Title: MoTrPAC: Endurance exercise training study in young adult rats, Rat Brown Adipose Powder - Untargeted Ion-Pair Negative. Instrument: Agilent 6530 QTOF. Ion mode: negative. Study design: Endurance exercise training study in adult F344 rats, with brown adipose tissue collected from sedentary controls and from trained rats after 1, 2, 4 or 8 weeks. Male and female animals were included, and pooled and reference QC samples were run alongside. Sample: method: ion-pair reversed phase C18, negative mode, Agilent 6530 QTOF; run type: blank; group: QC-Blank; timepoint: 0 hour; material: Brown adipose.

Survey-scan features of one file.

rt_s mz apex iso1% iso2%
859 1064.003 3.6e3 - -
859 1022.002 3.4e3 - -
859 1076.005 3.4e3 - -
859 1016.002 3.4e3 - -
859 1006.994 3.2e3 - -
859 994.001 3.1e3 - -
859 976.979 3.0e3 - -
859 1034.991 3.0e3 - -
859 965.996 3.0e3 - -
859 956.988 2.5e3 - -
859 964.986 2.4e3 - -
859 962.989 2.4e3 - -
859 498.276 2.3e3 - -
859 968.992 2.1e3 - -
859 908.987 1.8e3 - -
859 904.003 1.7e3 - -
859 862.979 1.6e3 - -
859 1066.888 1.6e3 - -
860 1166.009 4.3e3 86 -
860 1012.000 4.3e3 - -
860 1144.012 4.2e3 - -
860 329.193 4.2e3 - -
860 1070.004 3.9e3 - -
860 1074.006 3.7e3 - -
860 1132.011 3.6e3 - -
860 1190.011 3.5e3 - -
860 1126.010 3.5e3 - -
860 1056.002 3.5e3 - -
860 987.999 3.5e3 - -
860 1003.998 3.4e3 - -
860 977.997 3.4e3 - -
860 973.999 3.0e3 - -
860 915.995 2.7e3 - -
860 968.981 2.6e3 - -
860 586.301 2.0e3 - -
860 898.982 2.0e3 - -
860 903.992 2.0e3 - -
860 930.987 1.9e3 - -
860 922.992 1.9e3 - -
860 865.996 1.6e3 - -
860 854.005 1.6e3 - -
861 744.922 4.3e3 - -
861 1140.007 4.0e3 - -
861 1068.008 3.9e3 - -
861 1030.001 3.6e3 - -
861 954.001 3.4e3 - -
861 995.988 3.4e3 - -
861 1036.006 3.4e3 - -
861 573.289 3.4e3 - -
861 1184.012 3.4e3 - -
861 1014.001 3.3e3 - -
861 957.997 2.9e3 - -
861 941.998 2.7e3 - -
862 1066.005 4.4e3 - -
862 1026.000 4.3e3 - -
862 1180.012 4.0e3 - -
862 1162.013 3.9e3 - -
862 1072.004 3.9e3 - -
862 1146.011 3.8e3 - -
862 1194.014 3.8e3 - -
862 1052.002 3.7e3 101 103
862 1040.993 3.6e3 100 -
862 990.000 3.5e3 - -
862 1170.012 3.5e3 - -
862 1080.993 3.5e3 105 -
862 1020.000 3.3e3 - -
862 971.999 3.0e3 - -
862 968.007 2.7e3 - -
862 947.997 2.7e3 - -
862 964.990 2.4e3 - -
862 944.969 2.3e3 - -
862 935.996 2.3e3 - -
862 917.996 1.8e3 - -
862 870.983 1.6e3 - -
862 495.305 1.6e3 - -
863 1134.011 4.6e3 - -
863 1116.007 4.2e3 - -
863 1198.014 3.8e3 - -
863 1092.007 3.8e3 - -
863 1046.000 3.8e3 - -
863 970.001 3.2e3 - -
863 951.997 3.1e3 - -
863 605.033 3.1e3 - -
863 307.146 3.0e3 - -
863 520.059 2.8e3 - -
863 774.983 2.6e3 - -
863 919.991 2.6e3 76 -
863 925.992 2.4e3 - -
863 435.085 2.3e3 - -
863 909.991 2.2e3 - -
863 914.988 2.2e3 - -
863 632.253 2.0e3 - -
863 881.989 1.9e3 - -
863 887.997 1.7e3 - -
863 888.993 1.6e3 88 -
863 904.989 1.6e3 - -
864 997.999 3.9e3 - -
864 1108.007 3.8e3 - -
864 1088.006 3.7e3 - -
864 1102.007 3.7e3 - -
864 1112.010 3.5e3 - -
864 1009.997 3.5e3 - -
864 1018.006 3.1e3 - -
864 961.990 2.5e3 - -
864 946.000 2.4e3 - -
864 570.303 2.0e3 - -
864 879.985 1.8e3 - -
864 875.990 1.7e3 - -
864 861.994 1.6e3 - -
865 440.143 4.6e3 - -
865 1090.004 4.3e3 - -
865 1152.009 3.9e3 - -
865 1114.009 3.8e3 - -
865 250.135 3.2e3 - -
865 985.995 3.0e3 - -
865 1188.153 2.5e3 49 -
865 1004.998 2.4e3 - -
865 897.992 1.8e3 - -
865 902.992 1.7e3 - -
865 1018.212 1.6e3 - -
866 1154.010 4.0e3 - -
866 1148.010 3.9e3 - -
866 1130.010 3.8e3 - -
866 1028.002 3.7e3 - -
866 1168.012 3.7e3 - -
866 1060.003 3.4e3 - -
866 1055.003 3.1e3 - -
866 955.996 2.9e3 - -
866 1034.996 2.5e3 - -
866 978.973 2.4e3 - -
866 931.991 2.4e3 - -
866 911.989 2.3e3 - -
866 895.997 1.7e3 - -
866 877.989 1.5e3 - -
866 571.315 1.5e3 - -
867 379.142 4.5e3 - -
867 1106.008 4.3e3 - -
867 595.290 4.2e3 44 -
867 544.261 4.0e3 - -
867 1098.004 4.0e3 - -
867 1156.009 3.8e3 - -
867 1104.007 3.7e3 - -
867 1122.008 3.7e3 - -
867 1078.004 3.7e3 - -
867 1094.010 3.5e3 - -
867 1058.004 3.5e3 - -
867 365.220 3.0e3 - -
867 967.996 2.8e3 - -
867 933.995 2.7e3 - -
867 927.994 2.6e3 - -
867 940.000 2.6e3 - -
867 1103.185 2.6e3 - -
867 913.991 2.4e3 - -
867 921.998 2.2e3 - -
867 648.313 2.0e3 - -
867 883.986 1.7e3 - -
867 413.358 1.7e3 - -
868 1158.010 4.2e3 - -
868 1062.003 3.9e3 - -
868 1044.002 3.6e3 - -
868 1188.013 3.6e3 - -
868 1002.002 3.6e3 - -
868 975.997 3.4e3 - -
868 1150.012 3.3e3 - -
868 995.997 3.2e3 - -
868 961.996 2.6e3 - -
868 1017.004 2.5e3 - -
868 929.995 2.4e3 - -
868 556.262 2.0e3 - -
868 796.491 1.9e3 - -
869 1008.001 3.5e3 - -
869 1196.010 3.5e3 - -
869 1038.997 3.3e3 - -
869 1125.000 2.9e3 - -
869 949.993 2.8e3 - -
869 944.000 2.2e3 - -
869 1146.108 1.8e3 - -
869 855.984 1.6e3 85 -
870 1160.011 3.6e3 - -
870 1051.002 2.3e3 - -
870 1135.013 2.3e3 - -
870 935.985 2.0e3 - -
870 978.991 1.7e3 - -
871 1186.013 3.8e3 - -
871 1023.997 3.6e3 - -
871 984.980 2.5e3 - -
871 545.262 2.0e3 - -
871 870.002 1.7e3 - -
872 494.314 4.1e3 - -
872 291.188 4.0e3 - -
872 963.995 2.7e3 - -
872 923.994 2.2e3 - -
872 528.456 2.0e3 - -
873 937.993 3.0e3 - -
873 214.172 2.2e3 - -
873 632.255 1.9e3 - -
873 1124.170 1.9e3 - -
873 1039.191 1.8e3 - -
873 557.296 1.6e3 - -
873 295.219 1.5e3 - -
